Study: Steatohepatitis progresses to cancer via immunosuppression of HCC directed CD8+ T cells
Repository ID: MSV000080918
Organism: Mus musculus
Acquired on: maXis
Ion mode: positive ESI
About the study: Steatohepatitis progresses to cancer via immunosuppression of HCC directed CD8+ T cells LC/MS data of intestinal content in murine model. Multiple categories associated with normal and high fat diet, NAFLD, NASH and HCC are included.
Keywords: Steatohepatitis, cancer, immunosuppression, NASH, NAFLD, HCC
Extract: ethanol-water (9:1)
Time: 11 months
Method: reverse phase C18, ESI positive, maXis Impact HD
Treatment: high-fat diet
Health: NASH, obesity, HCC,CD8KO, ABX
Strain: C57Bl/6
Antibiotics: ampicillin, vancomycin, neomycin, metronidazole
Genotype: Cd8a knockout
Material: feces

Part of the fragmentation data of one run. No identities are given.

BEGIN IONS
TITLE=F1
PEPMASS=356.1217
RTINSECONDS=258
85.055 3
87.029 5
89.042 4
106.065 14
114.037 25
116.070 3
129.057 3
137.064 7
146.058 9
160.044 100
161.046 6
165.092 3
165.130 4
167.104 3
173.073 5
174.060 7
191.082 9
194.098 4
201.061 3
209.094 4
213.067 5
213.810 4
237.157 3
254.079 5
259.073 5
263.205 3
269.119 3
285.704 3
291.119 3
307.113 5
325.109 3
325.140 4
333.092 11
334.093 5
337.198 3
339.294 3
END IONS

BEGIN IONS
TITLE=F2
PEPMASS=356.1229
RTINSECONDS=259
75.026 4
87.026 5
106.066 15
114.038 27
115.023 6
115.040 5
129.051 4
130.055 5
137.061 5
138.043 4
143.078 4
154.011 4
160.043 100
162.024 4
162.041 9
163.108 4
173.074 5
174.064 4
175.086 4
191.087 6
191.143 4
201.070 11
255.110 4
269.124 4
279.116 4
280.127 5
287.131 4
289.135 7
299.160 4
300.220 4
307.109 5
308.116 6
324.141 6
333.089 9
336.137 5
341.134 4
END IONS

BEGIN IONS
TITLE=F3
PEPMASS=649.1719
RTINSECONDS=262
136.073 11
161.094 10
163.118 10
175.122 9
177.065 10
199.152 13
203.221 10
249.163 12
295.227 9
324.135 12
333.087 10
337.251 16
405.242 11
455.346 9
464.409 9
498.294 15
500.156 13
515.159 10
515.188 15
516.188 45
517.212 11
518.167 19
533.188 56
534.200 64
535.208 12
536.187 15
536.239 14
549.216 19
550.211 10
551.201 100
552.209 86
553.208 39
553.286 10
570.222 12
631.150 9
638.843 10
END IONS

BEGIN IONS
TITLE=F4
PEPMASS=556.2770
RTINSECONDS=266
86.096 7
120.084 6
126.024 9
133.101 8
145.101 9
159.118 6
160.042 6
171.114 10
183.111 6
199.150 5
204.087 9
208.064 6
211.148 5
227.145 11
270.151 5
271.170 5
289.150 5
319.236 8
337.249 12
338.258 9
352.165 6
432.237 5
462.204 6
462.267 63
463.273 22
464.264 5
480.282 29
481.281 15
498.296 25
499.286 13
501.218 5
516.296 10
520.214 5
536.248 9
537.246 6
554.249 100
END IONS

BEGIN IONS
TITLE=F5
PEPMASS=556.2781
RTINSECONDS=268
114.040 6
126.023 28
185.131 4
208.064 14
209.131 4
211.149 5
213.159 6
227.143 14
227.178 8
228.129 5
243.170 4
319.244 9
320.251 6
337.254 18
432.274 5
433.277 4
440.278 5
462.267 52
463.270 22
464.260 9
480.276 27
481.276 6
482.274 5
498.214 5
498.285 19
499.284 7
500.218 13
501.210 4
516.310 10
518.224 17
519.221 6
522.219 5
536.240 14
537.234 4
554.246 100
554.339 5
END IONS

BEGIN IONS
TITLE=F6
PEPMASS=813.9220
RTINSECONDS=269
159.099 7
160.043 9
161.134 10
173.137 6
183.116 5
186.127 7
187.147 6
199.152 9
208.064 5
213.168 6
227.144 7
249.173 6
253.204 6
268.167 6
274.098 7
293.238 6
301.118 6
320.254 8
333.088 7
337.250 35
338.259 6
352.167 10
372.263 6
415.264 6
439.122 6
462.266 100
463.274 41
464.274 7
480.277 43
498.285 39
499.285 6
516.194 6
516.299 23
517.297 6
811.949 6
812.402 7
END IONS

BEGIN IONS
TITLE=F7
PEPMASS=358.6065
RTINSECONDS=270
83.049 5
105.034 21
106.065 8
107.086 4
114.035 7
128.054 10
133.036 5
147.092 7
149.074 5
159.118 9
160.042 100
161.048 15
162.042 8
162.095 4
163.955 5
171.120 5
174.064 10
175.085 6
189.059 4
197.140 6
203.232 6
211.098 5
229.139 5
239.116 5
255.094 6
269.121 6
273.868 5
278.131 9
280.128 16
295.109 8
298.127 6
305.169 5
307.106 6
324.139 8
333.095 11
340.228 5
END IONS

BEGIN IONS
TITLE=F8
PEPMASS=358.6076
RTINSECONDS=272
87.015 5
105.033 21
106.065 16
114.038 22
116.074 6
121.102 9
128.052 21
135.120 14
146.060 10
160.042 100
161.048 12
162.040 16
163.143 7
164.070 9
173.141 9
179.103 10
193.966 6
198.147 6
201.065 5
209.090 7
215.112 6
242.069 7
278.132 5
280.128 13
285.050 5
288.091 6
289.134 6
307.087 5
322.153 7
324.132 22
327.168 6
333.095 12
349.089 7
350.093 6
356.240 7
356.418 7
END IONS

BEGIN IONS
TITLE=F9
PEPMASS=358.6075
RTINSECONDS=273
85.064 8
86.098 8
98.064 8
105.035 24
106.065 26
114.038 21
128.060 11
130.061 8
158.061 12
160.043 100
161.046 9
161.094 7
163.113 8
174.061 19
175.065 7
179.108 9
191.087 8
199.083 8
201.064 7
207.028 7
241.037 7
280.131 15
283.267 9
289.138 7
291.099 8
307.123 10
317.803 7
321.206 7
322.117 9
324.140 22
333.090 7
339.232 9
339.289 7
341.199 7
349.090 15
352.080 10
END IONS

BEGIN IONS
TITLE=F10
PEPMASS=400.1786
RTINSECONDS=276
86.095 8
93.068 7
119.087 8
120.080 9
122.029 7
123.082 9
123.119 11
130.050 100
137.135 9
150.100 7
155.131 10
160.045 6
163.113 9
164.036 8
166.064 8
175.153 7
178.054 7
203.146 8
203.224 20
204.221 8
221.153 16
223.165 7
237.150 8
239.165 8
247.167 9
253.142 12
273.117 9
283.199 6
301.212 8
308.162 10
308.679 7
365.106 7
382.233 10
398.178 9
398.262 12
398.291 10
END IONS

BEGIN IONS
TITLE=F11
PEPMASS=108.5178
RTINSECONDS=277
84.638 8
87.007 9
90.946 6
96.010 17
97.515 7
97.721 4
98.513 100
98.609 5
99.518 11
106.519 8
106.534 12
END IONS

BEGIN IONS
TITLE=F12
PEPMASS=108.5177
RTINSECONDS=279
84.508 8
87.006 34
87.059 7
95.614 7
95.692 4
96.008 6
97.517 20
98.414 15
98.512 100
END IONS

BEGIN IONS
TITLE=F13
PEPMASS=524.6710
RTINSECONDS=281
81.069 5
86.098 7
106.065 10
110.070 5
114.039 11
116.035 4
119.088 4
120.084 6
126.021 4
143.061 6
146.063 5
160.043 100
161.046 14
161.089 4
162.041 4
174.057 9
189.073 7
192.054 8
196.121 5
201.069 11
208.110 4
217.064 4
217.115 4
233.159 5
304.110 10
333.091 16
338.259 5
342.127 4
350.116 7
462.258 8
480.282 6
504.312 4
505.321 4
521.325 5
522.178 7
524.671 8
END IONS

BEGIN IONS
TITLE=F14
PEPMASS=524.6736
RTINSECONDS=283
106.067 8
114.038 10
119.085 5
125.091 3
143.059 3
144.066 4
146.059 3
159.090 5
160.043 100
161.046 5
162.040 4
169.104 3
173.073 4
174.045 3
174.061 4
175.056 3
189.070 4
191.082 4
199.054 4
200.037 3
217.065 10
259.076 5
304.111 16
305.096 5
333.092 10
334.097 3
336.134 3
350.116 7
356.184 4
381.157 3
395.185 3
462.278 3
487.339 4
505.252 4
520.945 3
522.180 21
END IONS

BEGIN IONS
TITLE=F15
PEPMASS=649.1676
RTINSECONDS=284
120.081 10
126.026 16
160.046 10
173.073 9
227.149 9
242.187 10
259.231 9
423.118 12
439.346 9
462.268 14
480.282 9
494.114 11
495.235 9
498.305 9
500.158 9
500.219 9
514.194 16
515.184 10
515.242 12
516.188 44
517.184 12
518.178 13
533.185 28
534.198 18
536.229 12
546.280 9
550.243 9
551.195 43
552.210 100
553.207 25
555.199 12
567.807 10
570.221 25
593.257 9
605.187 9
627.775 10
END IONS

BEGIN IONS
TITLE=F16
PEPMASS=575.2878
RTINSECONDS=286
86.097 22
99.080 13
115.047 10
120.082 20
124.087 10
126.055 9
147.118 14
160.041 20
176.117 12
191.093 10
213.124 100
213.161 11
214.131 22
216.109 16
317.246 10
333.098 11
346.199 18
350.142 9
360.193 32
361.197 10
460.224 15
462.264 37
463.271 15
478.273 12
480.284 25
481.280 11
482.282 10
498.287 17
517.192 9
518.196 10
554.252 10
555.200 9
562.246 11
572.316 13
573.254 9
573.321 22
END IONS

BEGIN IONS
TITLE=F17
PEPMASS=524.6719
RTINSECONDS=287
86.091 12
106.065 11
114.037 15
127.115 8
128.050 11
129.102 8
143.061 11
160.042 100
161.049 9
162.039 9
163.110 10
167.078 7
171.056 9
173.094 7
174.060 18
211.151 9
217.060 13
218.067 11
259.068 10
272.095 6
279.115 13
304.109 34
305.108 15
321.218 9
332.108 14
333.090 12
350.117 13
462.271 10
463.261 9
480.262 7
482.731 10
490.764 7
491.236 8
511.291 7
522.183 32
522.260 8
END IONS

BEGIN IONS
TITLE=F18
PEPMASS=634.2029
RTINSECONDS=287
120.082 5
126.022 6
150.056 4
191.141 4
215.144 4
377.191 5
393.278 4
419.202 4
441.815 4
443.353 5
462.245 4
462.278 5
481.284 4
482.714 4
498.287 4
500.221 11
502.265 3
502.312 5
518.222 9
519.231 4
520.235 6
520.313 5
536.235 100
537.234 20
538.237 10
538.340 4
554.242 12
555.770 4
557.250 3
569.251 4
574.219 4
578.817 4
626.061 5
631.028 6
631.682 3
632.368 4
END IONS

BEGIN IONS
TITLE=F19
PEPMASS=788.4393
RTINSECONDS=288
120.080 17
129.102 13
183.115 13
185.169 19
200.117 13
201.086 21
213.120 19
217.134 25
218.115 41
230.120 12
245.135 32
246.130 15
272.122 21
312.191 12
326.243 26
348.152 13
371.195 13
373.187 35
374.186 21
385.207 26
398.241 13
445.200 16
462.233 100
463.229 18
463.270 18
480.275 18
498.294 20
575.316 16
587.972 13
597.358 16
598.357 19
710.431 16
743.925 17
744.423 20
744.934 25
788.447 56
END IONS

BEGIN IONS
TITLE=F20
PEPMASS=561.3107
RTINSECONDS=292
86.096 36
120.084 13
126.022 18
130.087 8
136.078 51
147.117 10
161.090 9
173.093 10
177.130 8
229.156 11
230.078 9
233.128 9
265.131 13
275.201 11
304.103 10
318.141 9
322.190 8
332.208 8
358.216 11
360.204 10
376.125 9
378.210 9
383.218 9
409.708 18
432.745 16
436.310 15
462.281 15
465.295 9
491.294 9
522.309 9
523.259 9
523.328 9
537.232 8
558.281 12
559.293 28
561.314 100
END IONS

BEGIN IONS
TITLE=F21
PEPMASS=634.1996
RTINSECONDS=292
120.083 7
132.103 5
147.117 4
160.043 5
163.116 4
195.124 4
197.133 5
200.149 4
208.061 6
225.108 4
230.877 4
252.117 4
253.198 5
276.127 4
277.193 5
299.135 7
315.131 5
451.210 4
462.270 7
463.274 7
480.277 4
500.214 11
501.219 6
501.288 5
518.222 5
520.307 9
536.150 4
536.185 4
536.237 100
537.234 19
538.241 9
538.323 4
554.255 11
554.310 9
604.303 5
631.242 4
END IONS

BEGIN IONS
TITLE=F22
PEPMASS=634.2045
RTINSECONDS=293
86.097 6
113.027 5
157.094 5
160.043 14
161.093 5
162.104 6
166.094 5
211.143 5
219.172 5
251.190 6
254.161 5
274.116 6
462.272 6
463.268 6
465.182 5
500.225 10
501.215 8
505.297 5
518.224 16
518.295 7
520.214 5
520.310 12
535.185 6
536.235 100
537.240 26
538.225 9
538.321 9
554.257 12
554.323 5
555.258 7
556.242 5
556.325 6
570.296 5
585.249 6
630.293 6
632.367 6
END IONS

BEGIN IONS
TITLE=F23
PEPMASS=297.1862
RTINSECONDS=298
83.081 46
84.048 48
103.019 40
110.070 45
114.052 35
116.986 38
120.083 35
129.072 35
137.136 57
145.103 49
147.109 34
159.116 31
163.110 34
166.056 31
167.092 68
171.102 40
181.100 35
195.117 51
196.122 100
207.118 49
211.151 45
225.104 45
236.160 49
237.157 34
239.117 34
240.940 34
243.069 52
251.112 40
252.183 35
256.126 32
271.142 66
276.113 78
277.174 34
277.224 52
289.115 31
290.138 37
END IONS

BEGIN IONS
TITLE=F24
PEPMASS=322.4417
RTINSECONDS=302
81.035 43
83.058 32
83.087 30
84.043 39
84.081 100
85.083 32
86.096 96
99.073 36
101.072 66
114.051 91
125.094 36
129.100 36
137.063 30
150.074 34
157.057 35
159.014 38
163.106 30
167.112 36
183.152 42
217.168 32
218.057 48
228.180 36
260.121 35
264.088 37
265.175 50
273.146 32
275.128 33
277.166 30
292.685 35
310.158 45
314.160 48
END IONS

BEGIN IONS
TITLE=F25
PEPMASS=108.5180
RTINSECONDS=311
78.000 42
87.005 100
91.952 15
96.010 74
97.010 23
99.953 17
END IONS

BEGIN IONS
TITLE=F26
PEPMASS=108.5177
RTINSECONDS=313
77.999 19
86.006 23
87.004 100
87.057 19
88.006 15
96.010 72
98.015 32
99.951 17
105.013 17
END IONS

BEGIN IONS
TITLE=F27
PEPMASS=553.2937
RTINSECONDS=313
85.028 6
86.034 4
86.096 5
114.041 3
115.960 4
121.097 3
126.024 6
144.102 10
147.081 3
151.065 3
157.099 3
160.044 9
161.093 5
161.135 4
164.033 4
187.112 3
210.146 4
227.177 4
248.026 3
254.085 3
290.026 3
293.210 3
331.190 9
373.139 3
374.218 4
422.161 3
424.241 3
457.329 4
491.157 3
506.570 4
514.253 3
522.334 4
536.225 3
551.264 5
551.308 5
553.291 100
END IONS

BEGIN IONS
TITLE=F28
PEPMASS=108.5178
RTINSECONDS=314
87.004 73
96.010 100
99.014 36
100.014 75
106.015 67
END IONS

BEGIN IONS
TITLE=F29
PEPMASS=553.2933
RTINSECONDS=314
85.026 6
101.071 3
121.103 3
130.050 4
135.116 3
137.062 2
144.104 4
147.116 2
173.127 4
183.115 2
187.069 3
187.145 3
191.072 2
191.110 3
199.146 3
201.164 4
206.094 2
208.062 3
211.148 3
227.112 3
238.152 2
244.063 3
246.152 2
255.160 3
274.113 2
331.186 8
332.194 3
392.281 2
437.255 2
457.340 4
464.285 2
535.329 2
551.224 4
551.270 4
551.661 2
553.294 100
END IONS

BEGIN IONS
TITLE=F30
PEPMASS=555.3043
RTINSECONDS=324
84.044 6
85.028 6
105.070 4
119.084 4
130.051 5
130.087 4
131.955 3
144.066 3
144.101 5
160.040 7
164.073 3
169.041 3
183.067 4
189.164 8
201.124 6
203.146 5
213.068 3
227.178 3
258.147 3
327.206 4
360.242 4
367.263 3
391.187 3
426.261 5
430.263 4
452.201 3
481.528 3
501.583 4
503.323 3
514.780 5
535.315 4
536.236 3
552.397 4
553.296 33
553.685 4
555.310 100
END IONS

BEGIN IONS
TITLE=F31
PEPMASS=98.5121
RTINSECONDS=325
86.006 21
87.004 100
88.003 12
95.015 18
96.010 48
97.010 15
END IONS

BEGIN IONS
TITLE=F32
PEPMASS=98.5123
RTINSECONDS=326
86.005 11
87.004 96
88.023 10
96.010 100
97.012 19
END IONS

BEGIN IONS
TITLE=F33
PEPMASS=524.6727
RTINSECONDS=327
75.886 3
106.064 14
114.039 15
130.068 7
146.063 9
158.061 4
160.043 100
161.044 8
161.091 5
171.118 4
173.073 8
191.077 4
200.039 4
201.063 8
211.150 4
227.176 5
230.093 4
236.165 4
251.120 6
255.118 4
259.076 13
333.091 20
334.088 11
335.095 4
336.127 4
411.288 7
425.303 4
429.301 6
429.365 4
439.251 5
464.237 4
497.814 4
501.262 4
509.296 4
522.223 4
524.677 24
END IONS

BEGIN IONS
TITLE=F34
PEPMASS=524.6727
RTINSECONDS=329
86.094 4
106.066 7
107.068 2
114.036 8
115.037 3
116.072 2
146.062 4
160.043 100
161.049 6
162.035 5
173.072 4
175.083 3
185.072 2
189.067 2
191.068 3
200.036 4
201.066 14
213.069 5
217.042 3
217.069 4
218.027 4
222.090 3
241.062 3
259.072 11
278.053 2
287.083 2
324.137 3
333.089 22
334.097 7
335.091 2
364.169 2
382.152 3
411.292 5
504.314 4
522.247 3
524.672 33
END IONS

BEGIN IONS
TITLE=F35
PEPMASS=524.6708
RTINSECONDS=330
106.066 19
114.037 15
146.057 3
160.043 100
161.045 8
162.040 4
163.116 2
172.045 2
173.070 6
173.135 2
185.073 3
191.083 6
200.038 3
201.066 8
208.103 3
213.070 6
217.060 3
218.025 4
229.129 3
259.069 14
260.075 3
279.116 4
306.130 2
307.101 3
333.093 24
334.091 5
351.117 2
364.125 2
397.236 2
398.192 2
411.293 3
467.745 2
501.678 4
507.491 3
522.241 2
524.671 43
END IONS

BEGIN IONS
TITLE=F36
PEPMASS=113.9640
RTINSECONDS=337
90.003 46
90.948 81
93.954 31
100.005 62
100.942 62
102.013 77
102.956 42
108.957 42
109.013 46
110.015 48
112.020 44
113.962 100
END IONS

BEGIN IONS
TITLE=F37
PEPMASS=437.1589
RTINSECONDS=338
86.096 8
106.066 37
114.037 26
146.061 15
157.079 13
160.042 100
161.050 16
161.098 13
162.038 19
169.073 9
169.105 9
175.084 21
187.107 17
192.117 11
213.071 14
217.055 10
258.145 9
259.068 13
263.124 9
277.182 12
285.243 8
324.135 10
325.116 9
333.086 30
334.101 13
348.216 9
370.256 9
373.247 9
375.257 8
399.323 11
406.702 9
408.225 11
425.202 12
429.513 9
435.228 22
437.160 40
END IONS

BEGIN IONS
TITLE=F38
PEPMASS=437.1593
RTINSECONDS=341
106.063 8
113.059 6
114.038 12
123.112 6
130.066 7
136.082 9
145.099 7
146.059 17
160.044 100
161.047 6
165.090 6
174.065 7
175.086 8
175.123 7
184.073 6
192.116 11
201.061 13
207.106 6
213.018 8
221.158 10
251.192 7
257.084 7
258.083 6
287.084 6
304.103 8
307.113 6
312.123 6
322.676 6
333.092 16
347.252 7
353.181 8
382.188 20
427.027 6
429.656 6
435.232 6
435.312 6
END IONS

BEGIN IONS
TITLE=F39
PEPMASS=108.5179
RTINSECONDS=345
87.005 43
90.941 16
96.011 100
99.015 21
99.969 11
104.006 23
106.016 20
END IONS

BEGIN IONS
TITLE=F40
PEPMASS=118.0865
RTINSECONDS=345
76.932 7
112.951 7
118.090 100
END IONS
